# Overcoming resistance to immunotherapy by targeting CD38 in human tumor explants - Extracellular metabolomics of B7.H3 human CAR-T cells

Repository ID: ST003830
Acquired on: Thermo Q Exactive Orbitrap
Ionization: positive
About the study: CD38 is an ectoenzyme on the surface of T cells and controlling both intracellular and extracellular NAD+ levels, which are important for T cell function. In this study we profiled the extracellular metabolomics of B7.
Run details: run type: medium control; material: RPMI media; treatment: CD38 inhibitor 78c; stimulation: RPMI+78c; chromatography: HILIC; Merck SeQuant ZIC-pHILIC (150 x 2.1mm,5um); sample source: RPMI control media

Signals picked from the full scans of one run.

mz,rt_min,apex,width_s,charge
123.060,3.06,4.9e6,10,1
123.051,3.08,4.5e6,13,-
167.093,3.12,4.6e7,14,1
425.138,3.12,7.0e6,16,1
190.050,3.12,4.6e6,18,-
263.096,3.13,6.4e6,17,1
141.066,3.13,5.8e6,14,1
90.055,3.13,5.1e6,13,1
213.087,3.13,3.7e6,17,-
228.269,3.15,6.3e6,30,-
246.170,3.17,1.2e7,21,1
140.082,3.17,4.4e6,15,1
355.064,3.19,1.2e8,14,1
192.087,3.19,2.1e7,13,1
136.087,3.19,7.8e6,15,1
200.056,3.19,4.4e6,16,1
120.066,3.21,2.1e7,14,1
184.108,3.25,7.1e6,14,1
245.113,3.25,3.7e6,15,-
113.071,3.27,6.8e6,12,1
187.072,3.31,4.7e6,14,1
204.123,3.40,5.1e6,24,-
124.087,3.42,7.2e6,5,1
185.092,3.52,1.1e8,16,1
167.082,3.52,9.5e6,16,1
207.074,3.52,4.4e6,12,1
169.061,3.56,1.1e7,13,1
127.087,3.58,3.9e7,13,1
202.071,3.58,1.1e7,15,1
184.061,3.60,6.2e6,14,1
113.071,3.64,7.5e7,13,1
95.061,3.64,7.9e6,8,1
200.056,3.64,7.5e6,12,1
112.087,3.66,5.3e6,5,-
233.158,3.66,3.9e6,22,-
170.081,3.71,5.9e8,9,1
152.071,3.71,8.7e7,16,1
232.155,3.71,3.4e7,22,-
134.060,3.71,1.4e7,9,1
143.082,3.71,7.3e6,6,-
171.077,3.71,5.7e6,21,1
124.076,3.71,4.6e6,15,1
199.080,3.71,4.2e6,15,1
196.078,3.71,4.2e6,17,-
83.061,3.75,4.5e6,9,-
111.055,3.75,3.7e6,13,1
347.141,3.77,9.3e6,13,-
170.075,3.77,4.3e6,5,-
308.094,3.79,5.5e6,10,1
212.103,3.79,4.5e6,21,-
143.082,3.81,1.2e7,13,1
85.076,3.85,6.5e6,7,-
234.134,3.89,6.6e6,35,1
150.113,3.89,5.0e6,21,1
150.076,3.91,9.1e6,30,1
213.087,3.91,4.4e6,45,-
279.059,4.00,1.1e7,25,1
402.127,4.00,5.4e6,29,1
335.106,4.02,1.6e8,30,1
172.061,4.08,1.6e7,17,1
157.097,4.10,1.9e7,22,1
232.082,4.10,1.4e7,13,1
215.103,4.10,6.8e6,37,1
137.046,4.10,6.7e6,10,1
251.078,4.10,5.1e6,15,-
252.108,4.10,3.9e6,16,-
257.077,4.14,7.8e7,29,1
74.060,4.16,6.3e6,13,1
215.139,4.16,4.8e6,28,1
180.087,4.18,1.4e8,31,1
112.087,4.22,4.6e6,5,-
73.076,4.22,4.6e6,5,-
130.050,4.31,7.4e6,13,1
126.066,4.31,4.2e6,18,1
112.039,4.33,5.2e6,8,-
143.082,4.35,8.6e7,16,1
125.071,4.35,9.7e6,15,1
186.076,4.37,3.8e6,12,1
290.124,4.39,2.6e7,16,1
112.039,4.39,6.2e6,8,1
410.121,4.39,4.8e6,16,1
705.226,4.39,4.4e6,16,1
220.118,4.41,6.3e7,17,1
115.070,4.43,4.4e6,3,-
328.139,4.45,1.7e7,43,1
310.130,4.45,1.1e7,52,1
125.071,4.48,5.9e6,8,-
466.176,4.50,3.0e7,23,1
115.087,4.50,4.1e6,9,-
218.139,4.52,3.2e7,20,1
198.088,4.54,1.4e8,43,-
114.062,4.54,6.0e6,14,-
138.066,4.54,5.8e6,18,1
358.154,4.54,4.4e6,20,-
114.063,4.56,5.6e6,15,-
124.087,4.56,5.2e6,32,1
180.077,4.56,4.8e6,44,-
117.085,4.58,2.8e7,8,-
114.071,4.60,7.9e6,17,-
227.125,4.62,7.4e7,13,1
115.063,4.62,1.1e7,17,-
136.048,4.62,4.9e6,15,-
114.066,4.64,1.1e9,17,1
117.085,4.66,3.5e7,7,1
83.060,4.66,4.2e6,7,-
230.144,4.66,4.2e6,13,-
311.146,4.66,4.1e6,14,1
199.091,4.68,1.2e7,41,-
289.055,4.70,1.8e7,23,1
121.084,4.70,1.0e7,5,-
83.060,4.77,4.0e6,5,-
149.060,4.79,7.7e6,6,1
124.087,4.81,3.9e7,5,-
229.155,4.81,5.6e6,23,1
227.085,4.81,3.9e6,20,-
245.095,4.83,1.6e7,18,1
166.086,4.85,9.3e8,8,1
129.105,4.85,4.4e7,7,-
144.081,4.85,9.0e6,18,-
454.135,4.85,6.1e6,15,1
410.175,4.85,5.5e6,16,1
120.081,4.87,6.5e8,17,1
353.117,4.87,3.6e8,28,1
309.127,4.87,4.0e7,55,-
118.065,4.87,1.8e7,13,-
160.043,4.87,1.1e7,29,1
149.060,4.87,9.0e6,11,1
391.073,4.87,4.7e6,28,1
376.102,4.87,4.3e6,31,1
176.114,4.89,8.8e7,17,-
103.054,4.89,3.1e7,15,1
166.079,4.89,7.1e6,15,-
131.049,4.89,6.7e6,16,1
175.110,4.89,6.7e6,17,-
166.081,4.89,6.2e6,16,-
190.086,4.89,5.0e6,18,-
128.101,4.91,3.9e6,16,-
375.099,4.92,2.1e7,57,-
107.049,4.92,4.6e6,18,1
120.077,4.92,4.0e6,11,-
166.095,4.94,4.1e6,18,-
121.084,4.98,4.7e7,6,-
114.066,5.00,1.7e7,7,-
121.084,5.04,2.8e7,6,-
157.061,5.04,4.0e6,30,-
114.066,5.06,1.6e7,5,-
86.060,5.06,5.7e6,22,-
112.051,5.08,5.3e6,5,-
294.155,5.12,1.1e8,31,1
276.144,5.12,4.5e7,32,1
231.098,5.12,2.3e7,17,1
187.108,5.12,1.7e7,14,1
103.054,5.12,7.4e6,7,-
86.060,5.12,6.9e6,6,-
104.071,5.12,4.8e6,24,-
146.081,5.14,8.7e6,36,-
171.077,5.14,7.2e6,23,-
148.061,5.15,2.0e7,28,-
302.125,5.17,6.4e6,12,1
140.107,5.19,7.0e6,15,1
158.118,5.21,4.5e7,15,1
111.081,5.21,5.3e6,15,1
120.066,5.21,4.0e6,25,-
185.092,5.23,2.3e7,16,1
112.051,5.23,1.8e7,14,1
86.060,5.23,7.6e6,7,1
291.119,5.23,4.5e6,17,1
255.098,5.23,3.7e6,44,-
137.046,5.25,2.9e8,15,1
159.028,5.25,1.3e7,17,1
141.066,5.25,1.0e7,21,1
138.043,5.25,4.1e6,15,1
86.097,5.29,2.8e7,5,-
173.092,5.31,1.1e8,15,1
86.096,5.31,4.7e7,7,-
202.071,5.31,1.3e7,13,1
155.082,5.31,6.6e6,15,1
83.060,5.31,4.6e6,51,-
86.097,5.35,1.3e8,3,-
268.140,5.35,1.6e7,14,1
139.119,5.39,1.9e7,6,-
132.097,5.44,7.6e6,10,-
86.097,5.46,2.3e8,6,1
209.092,5.46,6.5e6,18,1
132.107,5.50,8.2e6,21,-
132.102,5.54,1.2e9,18,1
86.097,5.54,2.5e8,8,1
133.105,5.54,8.0e7,18,1
139.119,5.54,3.2e7,17,-
173.129,5.54,4.9e6,22,-
86.097,5.63,2.2e8,10,1
200.165,5.65,3.9e6,49,1
148.061,5.71,1.1e7,14,-
335.106,5.73,5.1e6,17,1
204.123,5.75,6.9e7,15,1
76.076,5.75,4.2e6,14,-
83.060,5.75,4.0e6,8,-
132.102,5.81,6.8e8,7,1
130.087,5.81,6.2e6,16,-
83.060,5.83,3.8e6,9,1
132.102,5.94,1.1e9,18,-
86.097,5.94,3.0e8,15,1
92.110,5.94,7.4e6,13,-
118.082,5.96,4.5e6,13,-
118.082,5.98,4.5e6,15,-
118.086,6.02,7.3e8,17,1
235.165,6.02,2.7e7,13,1
132.098,6.02,5.9e6,6,-
86.097,6.09,2.2e8,8,1
118.091,6.09,4.8e6,18,1
118.083,6.09,4.0e6,8,-
83.060,6.09,3.8e6,11,-
104.053,6.13,8.4e6,6,-
133.072,6.15,4.3e6,13,-
155.054,6.17,7.6e6,14,-
174.124,6.19,1.2e7,16,-
188.071,6.27,1.8e8,18,1
205.097,6.27,1.4e8,20,1
146.060,6.27,9.5e6,20,1
159.092,6.27,5.6e6,20,-
118.065,6.27,5.5e6,17,-
135.028,6.27,5.0e6,8,1
144.081,6.27,5.0e6,18,-
150.059,6.32,4.1e8,11,1
203.103,6.34,2.2e7,15,1
83.060,6.34,3.9e6,14,-
133.032,6.36,1.1e8,21,1
156.072,6.36,4.3e7,21,-
104.053,6.36,2.8e7,21,1
138.049,6.36,1.4e7,21,-
118.123,6.38,6.2e6,5,-
118.123,6.46,8.6e6,5,1
102.055,6.50,8.7e6,33,-
112.051,6.53,2.5e7,16,-
244.093,6.55,1.4e7,16,-
170.118,6.55,5.7e6,16,1
212.095,6.61,2.1e7,58,1
86.097,6.61,6.7e6,17,-
204.135,6.67,3.3e7,16,1
171.113,6.69,6.0e6,23,-
312.111,6.79,1.1e7,30,1
185.092,6.79,5.1e6,49,-
227.087,6.79,4.4e6,13,1
203.103,6.80,1.9e7,16,1
104.071,6.80,1.9e7,6,-
104.071,6.86,3.0e7,3,-
148.097,6.90,1.8e7,16,1
194.103,6.90,1.4e7,17,1
176.092,6.90,5.2e6,17,1
104.071,6.92,3.5e7,8,1
130.086,6.94,1.2e7,14,1
335.106,6.98,8.5e6,12,1
72.081,7.02,9.7e6,5,-
245.077,7.02,4.3e6,29,1
165.051,7.02,4.1e6,32,1
280.139,7.06,4.6e7,9,1
262.129,7.06,2.3e7,10,1
119.090,7.10,1.7e7,6,-
88.076,7.10,5.4e6,11,1
130.050,7.11,2.5e7,7,1
228.098,7.11,1.1e7,7,1
256.093,7.11,8.4e6,7,1
261.145,7.11,4.8e6,7,1
230.114,7.11,4.4e6,6,1
170.093,7.13,2.7e8,10,1
229.118,7.13,6.6e6,8,1
139.050,7.13,5.4e6,8,1
257.077,7.13,4.9e6,7,1
190.108,7.13,4.3e6,7,1
124.087,7.15,3.3e7,10,1
157.061,7.17,7.6e6,8,1
182.048,7.17,5.0e6,8,-
118.086,7.19,6.3e8,10,1
72.081,7.19,9.9e7,10,1
124.100,7.19,2.7e7,10,-
117.074,7.19,6.5e6,3,-
77.091,7.19,6.1e6,10,-
102.055,7.21,4.4e6,6,-
278.123,7.23,1.1e8,10,1
260.113,7.23,3.5e7,10,1
120.066,7.25,6.6e7,14,1
132.102,7.25,2.1e7,9,-
86.097,7.25,5.0e6,3,-
70.065,7.34,3.4e7,5,1
116.071,7.38,1.7e9,17,1
117.074,7.38,9.8e7,17,1
122.085,7.38,8.6e7,16,-
158.093,7.38,1.1e7,17,1
70.065,7.40,3.7e7,10,1
203.139,7.40,6.2e6,14,-
116.076,7.42,5.0e6,20,-
116.067,7.44,8.8e6,10,-
116.067,7.46,7.0e6,7,-
247.093,7.50,1.1e7,16,-
189.124,7.50,5.6e6,14,1
119.049,7.52,9.7e6,5,-
118.086,7.54,6.1e7,5,-
112.087,7.54,2.0e7,5,-
114.067,7.54,7.6e6,5,-
137.079,7.54,6.9e6,6,-
188.071,7.54,4.7e6,6,-
203.103,7.54,4.1e6,5,-
256.093,7.57,5.3e7,18,1
137.079,7.61,1.2e7,10,1
212.103,7.61,4.0e6,16,1
182.081,7.63,4.6e8,13,1
136.076,7.63,1.3e8,13,1
165.055,7.63,1.1e8,13,1
170.093,7.63,1.1e8,15,1
123.044,7.63,5.1e7,13,1
192.109,7.63,3.8e7,13,-
119.049,7.63,2.6e7,12,1
147.044,7.63,2.5e7,13,1
174.085,7.63,8.6e6,13,-
145.100,7.63,8.5e6,13,-
118.065,7.63,6.7e6,10,1
121.065,7.63,4.3e6,12,1
229.155,7.65,1.3e7,14,1
245.066,7.65,5.6e6,20,1
146.081,7.69,3.2e7,12,1
263.076,7.69,1.7e7,20,1
128.071,7.69,4.5e6,15,1
189.087,7.75,6.7e6,13,1
344.134,7.80,3.4e7,24,1
326.123,7.82,9.0e6,24,1
148.043,7.82,7.2e6,13,-
162.113,7.84,4.4e8,13,1
219.098,7.84,6.5e6,16,-
160.134,7.88,9.1e6,13,1
263.124,7.90,3.8e7,15,1
146.118,7.90,2.9e7,14,1
132.102,7.90,1.4e7,23,-
233.113,7.90,7.3e6,15,1
144.102,7.94,2.0e7,14,1
217.082,7.96,9.3e6,26,1
134.081,7.96,4.0e6,14,1
390.106,8.00,8.7e6,12,-
234.077,8.00,4.2e6,22,-
276.144,8.00,4.2e6,10,1
204.087,8.00,3.7e6,17,1
391.102,8.02,3.1e7,13,1
407.076,8.02,7.1e6,12,1
180.087,8.02,6.8e6,17,1
175.108,8.03,1.7e8,14,1
274.103,8.03,3.0e7,17,1
203.053,8.03,9.8e6,10,1
279.101,8.03,5.0e6,10,1
112.076,8.03,3.7e6,15,1
171.113,8.05,8.9e6,67,1
118.086,8.07,5.9e7,5,1
386.147,8.07,3.0e7,10,1
112.087,8.07,2.8e7,5,-
309.127,8.07,2.7e7,6,-
136.076,8.07,1.6e7,5,1
114.066,8.07,1.1e7,5,-
124.087,8.07,8.6e6,5,-
385.151,8.07,7.3e6,9,-
140.082,8.07,7.3e6,5,-
154.098,8.07,6.5e6,5,-
126.066,8.07,4.6e6,5,-
188.071,8.07,4.4e6,5,-
198.088,8.07,4.1e6,5,-
122.071,8.07,3.9e6,9,-
110.071,8.07,3.8e6,5,-
166.087,8.07,3.7e6,5,-
132.102,8.09,1.7e7,18,-
104.071,8.11,2.0e7,15,1
148.097,8.11,1.7e7,15,1
297.094,8.11,7.7e6,10,1
130.086,8.13,4.2e6,15,1
229.082,8.17,3.8e6,12,1
74.097,8.19,4.2e6,12,1
192.087,8.21,3.9e6,10,1
249.108,8.23,3.7e7,9,1
328.106,8.23,1.7e7,10,1
256.082,8.23,4.2e6,17,1
202.082,8.26,9.0e6,13,1
274.092,8.30,1.9e7,14,1
166.053,8.32,2.7e8,14,1
149.027,8.32,3.1e7,13,1
188.035,8.32,1.0e7,10,1
314.085,8.32,9.4e6,15,1
172.067,8.32,9.1e6,12,-
247.129,8.34,7.5e6,12,1
230.114,8.44,1.4e7,13,1
203.067,8.44,8.5e6,10,1
168.077,8.46,1.8e7,11,1
205.069,8.46,1.6e7,16,1
214.071,8.46,1.6e7,9,1
187.072,8.46,8.2e6,9,1
259.140,8.46,4.9e6,14,1
90.055,8.46,4.7e6,12,-
174.088,8.50,2.8e7,13,1
259.093,8.50,9.1e6,10,1
132.066,8.50,5.9e6,11,1
247.140,8.51,1.2e7,11,1
244.082,8.53,4.8e7,9,1
132.102,8.53,1.8e7,24,-
229.118,8.53,1.6e7,58,1
217.082,8.53,1.2e7,10,1
